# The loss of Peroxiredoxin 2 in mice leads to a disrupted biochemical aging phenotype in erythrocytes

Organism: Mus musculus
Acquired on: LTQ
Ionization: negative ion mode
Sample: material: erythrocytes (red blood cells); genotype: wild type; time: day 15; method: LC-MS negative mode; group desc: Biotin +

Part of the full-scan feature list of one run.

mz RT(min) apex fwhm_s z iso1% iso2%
493.7 6.41 1.6e3 4 - - -
526.2 6.41 1.4e3 1 - - -
461.0 6.42 3.7e3 5 - - -
258.4 6.42 3.6e3 15 - - -
354.8 6.42 2.8e3 5 - - -
386.1 6.42 2.3e3 2 - - -
349.0 6.42 1.6e3 4 - - -
596.6 6.42 1.6e3 2 - - -
496.4 6.42 1.6e3 3 - - -
335.5 6.42 1.5e3 2 - - -
604.3 6.42 1.3e3 7 - - -
259.1 6.43 7.6e3 29 - - -
379.1 6.43 4.4e3 3 - - -
380.2 6.43 3.9e3 3 - - -
247.1 6.43 3.9e3 2 - - -
378.3 6.43 3.1e3 5 - - -
462.6 6.43 2.8e3 8 - - -
542.0 6.43 2.2e3 2 1 36 -
529.5 6.43 2.1e3 4 - - -
292.1 6.43 1.6e3 4 - - -
387.6 6.43 1.4e3 3 - - -
144.3 6.43 9.6e3 5 - - -
261.1 6.43 3.0e3 5 - - -
288.9 6.43 3.0e3 5 - - -
310.5 6.43 2.8e3 3 - - -
341.7 6.43 2.1e3 2 - - -
438.1 6.43 1.9e3 3 - - -
288.1 6.43 1.8e3 3 - - -
433.7 6.43 1.8e3 2 - - -
563.3 6.43 1.6e3 3 - - -
470.7 6.43 1.6e3 3 - - -
614.6 6.43 1.6e3 4 - - -
468.2 6.43 1.5e3 5 - - -
595.1 6.43 1.3e3 3 - - -
566.6 6.43 1.3e3 4 - - -
419.3 6.44 2.8e3 3 - - -
432.8 6.44 2.0e3 3 - - -
483.4 6.44 1.9e3 5 - - -
403.5 6.44 1.9e3 3 - - -
395.0 6.44 1.9e3 6 - - -
488.1 6.44 1.8e3 3 - - -
624.1 6.44 1.6e3 2 - - -
640.4 6.44 1.3e3 4 - - -
425.6 6.44 1.3e3 6 - - -
273.0 6.45 5.1e3 6 - - -
416.3 6.45 3.3e3 4 - - -
322.8 6.45 2.5e3 3 - - -
408.6 6.45 2.4e3 2 - - -
423.5 6.45 2.4e3 2 - - -
264.4 6.45 2.3e3 6 - - -
441.4 6.45 2.1e3 3 - - -
374.1 6.45 1.9e3 6 - - -
427.4 6.45 1.4e3 6 - - -
722.7 6.45 1.4e3 2 - - -
445.9 6.45 1.3e3 4 - - -
344.9 6.45 2.5e3 6 - - -
337.3 6.45 1.9e3 5 - - -
590.3 6.45 1.7e3 4 - - -
357.6 6.45 1.5e3 5 - - -
308.4 6.45 1.3e3 3 - - -
412.8 6.46 3.0e3 7 - - -
439.7 6.46 2.2e3 3 - - -
238.1 6.46 2.0e3 8 - - -
437.5 6.46 1.9e3 1 - - -
489.5 6.46 1.7e3 3 - - -
542.6 6.46 1.5e3 2 - - -
634.1 6.46 1.3e3 4 - - -
362.3 6.47 3.2e3 5 - - -
456.7 6.47 2.5e3 2 - - -
516.6 6.47 1.5e3 5 - - -
498.7 6.47 1.4e3 11 - - -
656.8 6.47 1.4e3 5 - - -
562.7 6.47 1.3e3 3 - - -
418.5 6.48 2.7e3 3 - - -
547.8 6.48 2.2e3 3 - - -
486.7 6.48 1.5e3 5 - - -
356.9 6.49 3.2e3 3 - - -
160.2 6.49 3.0e3 12 - - -
380.6 6.49 1.8e3 3 - - -
407.3 6.49 1.8e3 3 - - -
430.0 6.49 1.7e3 4 - - -
777.4 6.49 1.7e3 3 - - -
532.5 6.49 1.6e3 2 - - -
561.8 6.49 1.5e3 3 - - -
569.6 6.49 1.5e3 4 - - -
504.3 6.49 1.4e3 4 - - -
336.8 6.49 1.4e3 3 - - -
546.7 6.49 1.3e3 4 - - -
450.9 6.49 1.3e3 3 - - -
413.5 6.49 3.5e3 4 - - -
674.8 6.49 2.3e3 5 - - -
459.7 6.49 2.0e3 3 - - -
388.5 6.49 1.7e3 6 - - -
406.8 6.49 1.6e3 3 - - -
457.9 6.49 1.3e3 4 - - -
891.3 6.49 1.3e3 3 - - -
352.6 6.50 2.4e3 5 - - -
305.0 6.50 1.4e3 3 - - -
276.1 6.51 1.8e3 5 - - -
473.2 6.51 1.8e3 3 - - -
412.2 6.51 1.8e3 5 - - -
274.2 6.51 1.5e3 4 - - -
294.5 6.51 1.4e3 5 - - -
479.9 6.51 1.3e3 5 - - -
351.2 6.51 4.7e3 8 1 37 -
336.4 6.51 1.5e3 3 - - -
670.2 6.51 1.4e3 3 - - -
321.8 6.51 1.3e3 3 - - -
329.7 6.52 4.1e3 4 - - -
265.0 6.52 1.9e3 4 - - -
310.3 6.52 1.8e3 5 - - -
430.6 6.52 1.5e3 3 - - -
659.5 6.52 1.5e3 2 - - -
397.2 6.52 1.4e3 2 - - -
273.8 6.52 1.3e3 3 - - -
550.4 6.52 1.3e3 5 - - -
350.5 6.53 2.9e3 4 - - -
228.1 6.54 3.9e3 3 - - -
388.8 6.54 1.3e3 4 - - -
376.2 6.54 1.3e3 6 - - -
392.7 6.54 1.3e3 3 - - -
240.1 6.54 1.3e3 3 - - -
387.9 6.54 1.5e3 4 - - -
273.0 6.55 1.9e3 8 - - -
370.7 6.55 1.7e3 5 - - -
339.4 6.55 1.6e3 2 - - -
338.3 6.55 1.5e3 3 - - -
434.9 6.56 1.3e3 2 - - -
576.7 6.56 1.3e3 3 - - -
372.2 6.56 3.5e3 4 - - -
416.7 6.56 1.8e3 3 - - -
500.3 6.56 1.3e3 4 - - -
327.4 6.57 1.5e3 3 - - -
338.6 6.57 1.3e3 11 - - -
511.0 6.58 1.7e3 1 - - -
288.2 6.58 1.7e3 11 - - -
735.5 6.58 1.3e3 2 - - -
414.5 6.59 2.3e3 4 - - -
362.5 6.59 1.3e3 4 - - -
385.0 6.59 1.3e3 4 - - -
330.7 6.59 2.0e3 5 - - -
350.6 6.60 2.4e3 4 - - -
401.1 6.60 1.7e3 4 - - -
341.4 6.60 1.4e3 4 - - -
344.8 6.60 1.4e3 4 - - -
250.4 6.62 2.6e3 12 - - -
304.3 6.62 1.5e3 4 - - -
379.3 6.62 1.4e3 5 - - -
246.0 6.62 3.2e3 25 - - -
332.6 6.62 2.0e3 4 - - -
333.2 6.64 2.4e3 5 - - -
258.4 6.64 1.7e3 5 - - -
272.2 6.64 1.5e3 2 - - -
363.3 6.65 2.9e3 4 - - -
330.5 6.65 2.6e3 4 - - -
287.3 6.65 2.3e3 6 - - -
314.8 6.65 2.4e3 4 - - -
328.2 6.65 1.4e3 11 - - -
403.1 6.65 1.3e3 6 - - -
354.8 6.66 1.4e3 6 - - -
339.4 6.67 1.5e3 3 - - -
302.1 6.68 2.1e3 2 - - -
369.2 6.69 1.3e3 6 - - -
272.4 6.70 1.8e3 6 - - -
362.6 6.70 1.4e3 7 - - -
326.9 6.71 2.2e3 4 - - -
315.9 6.71 2.1e3 9 - - -
371.9 6.71 1.4e3 5 - - -
350.2 6.71 1.3e3 6 - - -
236.3 6.72 1.3e3 5 - - -
303.3 6.73 2.1e3 6 - - -
330.2 6.73 2.0e3 3 - - -
289.0 6.73 1.5e3 8 - - -
476.6 6.74 1.9e3 2 - - -
313.1 6.74 1.7e3 6 - - -
106.3 6.75 9.2e3 7 - - -
350.7 6.76 2.5e3 5 - - -
275.0 6.77 1.3e3 9 - - -
222.4 6.78 2.3e3 5 - - -
333.5 6.79 1.4e3 4 - - -
251.1 6.80 2.3e3 12 - - -
357.0 6.80 1.8e3 3 - - -
287.3 6.81 2.0e3 5 - - -
224.1 6.81 1.7e3 5 - - -
296.3 6.81 1.7e3 3 - - -
342.5 6.81 1.5e3 4 - - -
274.1 6.82 1.4e3 5 - - -
330.0 6.82 1.3e3 4 - - -
316.5 6.83 5.0e3 7 - - -
218.2 6.83 2.1e3 4 - - -
250.3 6.83 1.9e3 5 - - -
266.6 6.84 1.9e3 3 - - -
275.4 6.84 1.3e3 4 - - -
300.2 6.84 2.0e3 3 - - -
363.5 6.85 2.0e3 5 - - -
259.0 6.86 2.9e3 9 - - -
274.4 6.86 1.8e3 8 - - -
398.5 6.86 1.6e3 3 - - -
372.2 6.87 1.8e3 2 - - -
302.5 6.90 1.7e3 4 - - -
400.4 6.90 1.5e3 5 - - -
324.8 6.90 1.3e3 13 - - -
492.3 6.90 1.3e3 2 - - -
373.6 6.94 1.3e3 20 - - -
330.8 6.95 1.5e3 5 - - -
328.2 6.95 1.5e3 5 - - -
237.1 6.95 1.3e3 28 - - -
400.6 6.97 1.4e3 4 - - -
222.2 6.98 2.2e3 5 - - -
399.0 6.98 1.3e3 4 - - -
300.3 6.99 1.7e3 10 - - -
339.0 6.99 1.4e3 2 - - -
156.4 7.00 2.6e3 10 - - -
288.0 7.00 1.3e3 7 - - -
258.8 7.03 2.6e3 6 - - -
286.5 7.03 2.1e3 12 - - -
226.4 7.04 1.7e3 5 - - -
274.9 7.05 1.4e3 14 - - -
315.1 7.06 2.3e3 2 - - -
106.3 7.09 1.2e4 11 - - -
268.4 7.09 1.7e3 11 - - -
363.7 7.13 1.8e3 5 - - -
351.4 7.14 1.7e3 3 - - -
314.2 7.15 1.4e3 7 - - -
238.3 7.16 1.6e3 5 - - -
226.2 7.16 1.4e3 16 - - -
244.9 7.18 2.8e3 7 - - -
156.2 7.19 2.2e3 6 - - -
332.7 7.20 1.6e3 3 - - -
326.6 7.21 1.5e3 6 - - -
327.0 7.30 1.4e3 8 - - -
278.3 7.30 1.3e3 14 - - -
258.4 7.31 1.3e3 4 - - -
226.6 7.33 1.9e3 4 - - -
328.5 7.33 1.8e3 7 - - -
266.4 7.34 1.3e3 10 - - -
274.0 7.35 1.4e3 8 - - -
372.0 7.41 1.4e3 6 - - -
156.3 7.42 4.5e3 7 - - -
250.2 7.43 1.4e3 5 - - -
